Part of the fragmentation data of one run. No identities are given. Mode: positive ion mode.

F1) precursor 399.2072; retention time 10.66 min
91.022	4
259.197	3
329.196	4
339.186	11
341.194	4
397.186	5
399.207	100

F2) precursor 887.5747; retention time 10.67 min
503.247	2
531.238	11
532.242	6
548.243	4
549.246	14
550.251	6
559.234	10
560.236	5
590.252	3
591.260	100
592.263	41
593.265	9
608.262	23
609.271	87
610.276	33
611.275	6
869.561	11
870.568	9
885.573	2
885.641	2
887.574	44

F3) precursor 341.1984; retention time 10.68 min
121.035	5
159.094	4
161.071	7
298.262	4
301.055	4
323.191	5
339.179	9
341.199	100

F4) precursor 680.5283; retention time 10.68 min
108.022	2
138.026	3
149.106	2
294.203	2
325.200	2
341.192	2
354.325	2
360.278	18
361.286	5
362.296	5
370.354	2
378.294	2
423.293	2
424.280	23
425.244	2
425.285	11
426.292	2
427.285	3
515.439	4
545.486	4
597.458	3
610.498	3
613.496	2
613.550	2
614.540	2
615.496	2
616.528	30
617.534	10
618.541	3
665.507	2
677.448	16
677.533	14
678.454	5
678.489	5
678.537	7
680.528	100

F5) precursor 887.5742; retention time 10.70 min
503.242	2
515.242	3
531.241	9
532.237	4
548.233	3
549.249	9
550.251	3
559.231	10
560.245	3
590.249	3
591.260	100
592.262	36
593.268	8
608.264	12
609.271	47
610.274	19
611.276	4
869.559	9
870.561	5
871.569	2
884.626	2
885.634	3
887.572	25

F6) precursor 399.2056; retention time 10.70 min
191.090	3
210.065	4
339.184	7
341.199	6
399.205	100

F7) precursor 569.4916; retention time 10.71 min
81.035	4
95.053	9
109.070	6
121.075	1
123.052	4
123.086	3
137.108	2
145.082	1
147.093	2
151.087	2
151.120	2
167.121	3
179.121	38
180.123	6
193.140	4
275.194	2
284.275	1
286.223	2
289.246	3
295.134	1
303.255	2
311.307	2
312.315	2
331.252	13
332.257	6
333.264	5
334.275	2
347.252	1
348.253	2
349.261	12
350.262	3
443.354	2
513.430	2
567.297	1
567.437	2
569.492	100

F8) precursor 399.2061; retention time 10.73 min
85.034	2
101.040	3
119.056	3
123.051	4
124.015	3
131.950	3
179.076	3
209.094	2
221.068	2
271.076	2
337.171	4
339.168	2
340.183	3
343.200	2
399.208	100

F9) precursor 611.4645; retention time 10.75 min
159.092	1
203.011	1
209.101	1
237.094	1
296.320	1
297.283	1
307.190	1
325.202	2
327.212	1
328.213	1
341.193	1
342.199	1
355.215	25
356.217	7
357.221	2
359.218	1
553.451	1
591.471	1
592.596	1
608.483	1
608.670	3
609.313	1
609.482	8
609.673	2
611.463	100

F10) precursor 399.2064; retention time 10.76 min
117.932	4
339.184	4
371.211	4
397.227	4
397.290	3
399.206	100

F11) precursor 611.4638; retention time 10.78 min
341.196	1
355.059	1
355.215	28
356.218	6
357.225	1
608.672	1
609.485	3
611.463	100

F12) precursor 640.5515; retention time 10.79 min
81.035	2
83.053	2
84.994	15
85.999	1
95.052	1
97.069	1
99.084	1
107.056	1
121.074	2
123.087	1
125.068	1
135.090	1
144.077	3
151.122	1
154.143	1
167.155	1
177.142	3
195.154	7
196.158	1
221.170	1
241.125	1
267.252	1
285.268	3
295.176	4
296.179	3
297.193	17
298.195	6
325.223	1
356.270	1
381.231	1
383.249	2
384.247	1
385.223	2
637.484	4
638.534	24
640.550	100

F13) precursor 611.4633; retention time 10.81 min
73.012	2
147.040	5
149.020	6
167.033	5
221.065	14
222.066	2
225.027	2
239.078	12
240.077	2
266.984	8
267.983	2
281.037	7
284.997	14
285.995	3
286.998	2
299.048	14
300.049	4
301.049	3
303.156	2
354.260	2
355.060	30
355.216	28
356.062	12
356.219	7
357.059	7
357.219	2
400.976	6
415.030	4
416.032	3
418.991	6
419.986	2
420.981	2
489.056	2
609.339	2
609.478	9
611.463	100

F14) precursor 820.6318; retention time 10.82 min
146.956	1
184.049	1
224.183	1
496.323	1
753.567	1
759.529	3
760.537	1
817.591	1
817.680	1
818.606	2
818.705	1
820.632	100

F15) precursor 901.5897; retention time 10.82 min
460.219	3
520.242	6
521.253	5
531.229	12
532.224	3
538.256	6
549.221	5
549.283	4
559.235	13
560.234	4
563.263	15
564.266	8
565.258	10
591.261	100
592.261	46
593.270	16
594.278	4
607.252	10
608.256	10
609.235	14
610.266	4
622.283	11
623.284	28
624.287	20
625.267	21
626.271	7
627.253	6
628.245	4
759.426	4
869.565	12
870.562	13
871.567	6
885.569	7
886.560	7
899.748	6
901.593	36

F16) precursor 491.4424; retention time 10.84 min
79.020	2
80.999	9
81.034	7
91.023	4
94.039	4
95.017	4
95.053	7
97.031	5
99.048	5
105.037	5
109.034	3
113.064	8
114.069	2
119.057	6
121.039	3
123.018	4
123.088	3
125.068	5
133.072	5
137.070	8
147.092	8
151.087	21
152.097	3
161.108	5
165.104	25
166.106	3
179.122	13
193.142	4
217.177	4
221.173	3
235.188	100
236.191	16
249.168	11
253.200	21
267.182	4
293.116	3

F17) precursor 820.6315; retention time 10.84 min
85.069	1
107.056	1
146.957	2
149.107	1
155.066	1
184.053	1
187.096	1
210.170	1
224.179	2
255.101	1
355.175	1
379.275	1
383.354	1
390.324	1
496.314	1
518.391	1
613.559	1
624.579	1
635.534	1
636.540	1
667.522	1
692.636	1
754.551	1
759.532	5
760.541	4
761.515	1
802.605	1
816.560	1
816.617	1
817.619	2
817.679	2
818.551	1
818.608	3
818.643	4
818.700	2
820.632	100

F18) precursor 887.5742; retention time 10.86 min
531.234	11
532.242	4
548.240	3
549.248	7
550.252	3
559.232	8
560.234	4
590.254	2
591.259	100
592.262	42
593.268	11
608.262	16
609.270	50
610.273	18
611.279	4
820.632	3
869.564	12
870.564	8
871.571	2
887.572	27

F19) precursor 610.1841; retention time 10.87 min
73.011	10
147.040	6
149.019	15
167.033	12
205.026	5
221.067	23
222.068	7
225.027	5
239.078	34
240.079	5
241.074	3
266.985	12
281.037	18
282.036	3
283.032	3
284.996	30
285.997	7
286.995	4
299.049	36
300.047	7
301.050	5
344.967	6
355.060	100
355.216	3
356.061	33
357.057	16
358.059	4
373.075	5
400.980	7
401.981	6
415.029	11
416.033	6
418.990	15
607.468	4
608.478	4
608.670	6

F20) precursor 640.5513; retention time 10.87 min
84.995	15
85.999	3
95.053	3
97.069	4
121.069	2
135.089	3
144.076	3
145.076	2
147.023	2
171.042	2
177.141	6
193.137	3
195.154	9
212.183	2
223.191	2
285.269	5
293.209	2
295.176	4
297.194	22
323.183	2
350.153	2
353.200	18
354.147	2
354.203	2
355.217	2
388.287	2
543.471	3
545.493	2
623.463	2
637.380	2
637.480	76
637.626	2
638.409	2
638.482	49
638.525	30
640.551	100

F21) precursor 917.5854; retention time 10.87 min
191.046	4
317.197	4
322.231	3
480.241	4
551.264	100
552.269	36
553.269	19
560.197	6
561.213	15
562.217	6
577.205	3
604.171	3
607.252	7
615.430	4
636.230	3
637.228	12
638.223	8
638.274	5
638.296	6
639.232	14
639.281	35
640.287	13
641.272	12
829.566	4
830.578	11
831.567	8
851.741	4
885.555	6
913.689	4
913.766	3
914.682	6
915.523	11
915.681	8
917.585	54

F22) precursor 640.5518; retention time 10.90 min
84.995	12
95.051	1
99.014	2
107.056	2
109.071	1
112.045	3
125.104	1
135.094	3
144.075	3
161.107	2
162.089	1
177.141	5
195.077	2
195.152	3
213.166	2
267.255	3
285.267	4
295.135	1
295.180	3
297.194	20
298.198	4
303.275	2
339.182	3
353.198	4
354.205	3
356.265	1
358.273	1
519.500	1
531.438	1
543.472	2
583.471	1
637.421	3
637.484	19
638.526	21
638.645	2
640.549	100

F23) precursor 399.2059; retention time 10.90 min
139.045	4
209.058	3
341.200	7
396.413	6
397.288	5
399.206	100

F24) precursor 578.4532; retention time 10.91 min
196.074	100
197.078	9
210.091	3
323.186	3
575.416	2
578.452	55

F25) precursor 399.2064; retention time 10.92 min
109.071	3
183.045	3
339.153	3
339.180	5
341.200	3
397.189	3
397.328	5
399.205	100

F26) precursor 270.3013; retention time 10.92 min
81.036	2
91.024	2
105.042	2
158.164	4
184.182	7
186.200	27
187.203	4
199.128	2
209.134	2
226.232	10
227.236	4
230.127	4
268.245	2
270.301	100

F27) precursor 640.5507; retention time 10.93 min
81.035	2
84.995	18
95.054	3
97.070	2
99.011	3
109.070	2
117.028	2
123.090	3
144.076	3
149.070	2
153.136	2
164.064	2
175.128	3
177.143	7
185.077	2
195.152	9
209.096	2
265.089	3
281.177	2
285.264	4
295.176	2
297.192	13
298.198	4
311.285	2
337.160	2
353.198	4
354.207	2
357.387	2
381.299	3
637.483	9
637.513	11
638.365	2
638.482	10
638.536	26
638.605	2
640.551	100

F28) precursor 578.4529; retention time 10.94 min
196.074	100
197.078	9
578.453	45

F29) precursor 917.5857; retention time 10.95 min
480.247	3
503.237	9
504.242	3
520.241	3
521.254	8
522.253	2
547.232	2
548.230	2
551.262	3
552.272	12
553.273	6
565.242	18
566.254	4
579.260	31
580.265	15
581.263	5
606.246	9
607.255	23
608.258	12
609.262	2
621.272	6
638.260	3
639.284	62
640.284	28
641.286	8
799.553	8
800.556	6
843.545	2
858.562	5
859.574	3
885.557	48
886.563	27
887.562	10
913.736	2
914.656	2
917.584	100

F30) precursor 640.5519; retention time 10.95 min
83.049	2
84.994	9
97.071	3
107.058	2
110.080	2
111.051	3
121.071	3
123.014	2
144.078	7
145.072	2
147.086	2
151.127	2
159.092	2
171.041	3
177.141	5
183.039	2
193.134	2
195.155	10
229.026	2
243.191	2
267.257	2
285.268	2
295.177	5
297.193	25
298.194	4
353.198	11
354.194	2
356.268	2
571.466	3
624.539	2
637.481	23
637.629	3
638.386	3
638.489	18
638.529	19
640.550	100

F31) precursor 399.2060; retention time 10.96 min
101.035	4
133.074	7
311.275	5
339.187	12
397.183	6
397.325	4
399.207	100

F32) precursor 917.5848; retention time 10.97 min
477.262	2
480.248	3
503.242	7
504.246	4
520.244	2
521.251	8
522.255	2
547.230	2
552.271	14
553.273	4
565.243	12
566.246	5
579.260	44
580.264	18
581.269	5
606.247	8
607.254	29
608.258	11
609.259	3
638.275	4
639.282	72
640.286	31
641.288	7
642.283	2
799.555	10
800.559	6
801.562	2
843.547	2
858.569	4
859.574	4
885.557	50
886.565	29
887.564	11
917.584	100

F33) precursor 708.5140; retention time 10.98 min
383.131	4
439.199	11
440.196	4
495.261	80
496.265	27
497.272	4
551.326	97
552.329	41
553.333	5
607.391	100
608.394	48
609.401	10
610.394	2
639.492	2
663.456	77
664.457	33
665.461	7
705.518	2
708.509	2

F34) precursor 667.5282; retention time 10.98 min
147.989	1
149.108	1
182.069	1
323.127	1
341.203	3
355.176	1
358.295	1
363.159	1
365.146	1
383.126	2
384.135	1
422.304	2
423.300	1
439.197	3
440.199	2
495.265	3
496.266	8
497.269	3
551.320	1
552.328	7
553.328	2
601.540	1
603.518	1
607.377	1
608.400	3
664.472	2
664.535	3
664.613	1
665.527	3
667.527	100

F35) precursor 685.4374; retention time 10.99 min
685.437	100

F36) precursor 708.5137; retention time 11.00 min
383.133	2
439.198	15
440.204	4
495.263	81
496.267	26
497.268	5
551.326	99
552.329	38
553.332	8
607.390	100
608.394	46
609.396	10
663.455	74
664.458	41
665.462	12
708.509	3

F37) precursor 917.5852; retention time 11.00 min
477.258	2
480.251	3
503.243	7
520.245	4
521.257	8
552.267	17
553.271	5
554.276	3
565.242	16
566.242	5
575.224	3
579.258	46
580.263	27
581.270	8
593.239	6
606.246	10
607.257	33
608.254	8
638.276	3
639.279	100
640.284	29
641.287	9
643.278	10
644.281	3
685.448	3
799.559	10
800.560	6
801.562	3
843.552	3
858.573	6
859.557	3
885.555	38
886.559	29
887.567	3
915.673	3
917.586	94

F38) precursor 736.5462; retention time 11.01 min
73.040	6
74.061	100
186.120	3
203.156	4
321.230	3
331.178	3
349.260	3
365.259	3
369.346	5
370.341	4
384.363	3
416.307	4
439.197	4
481.377	4
495.269	3
496.267	9
551.330	6
607.396	7
608.401	3
663.439	5
666.562	3
667.540	5
669.545	47
670.547	23
671.550	5
672.572	4
673.546	4
733.507	7
733.559	7
734.530	7
734.614	3
736.553	25

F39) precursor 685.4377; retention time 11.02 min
685.437	100

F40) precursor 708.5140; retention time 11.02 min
383.133	2
439.198	16
440.201	4
495.262	88
496.266	28
497.271	4
551.327	100
552.331	36
553.333	7
607.391	92
608.395	41
609.398	9
663.454	76
664.458	36
665.460	9
708.513	3

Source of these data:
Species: Sarcophyton glaucum
Mass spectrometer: maXis
Study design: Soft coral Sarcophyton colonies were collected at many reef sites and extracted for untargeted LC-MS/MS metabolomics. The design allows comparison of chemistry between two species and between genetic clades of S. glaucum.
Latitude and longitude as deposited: 7.54 N, 134.47 E
Extract: dichloromethane-methanol (1:1)
Material: soft coral tissue, dried
Method: C18 reverse phase, ESI positive, maXis
Genotype: clade D
Data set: Sarcophyton coral samples from Palau
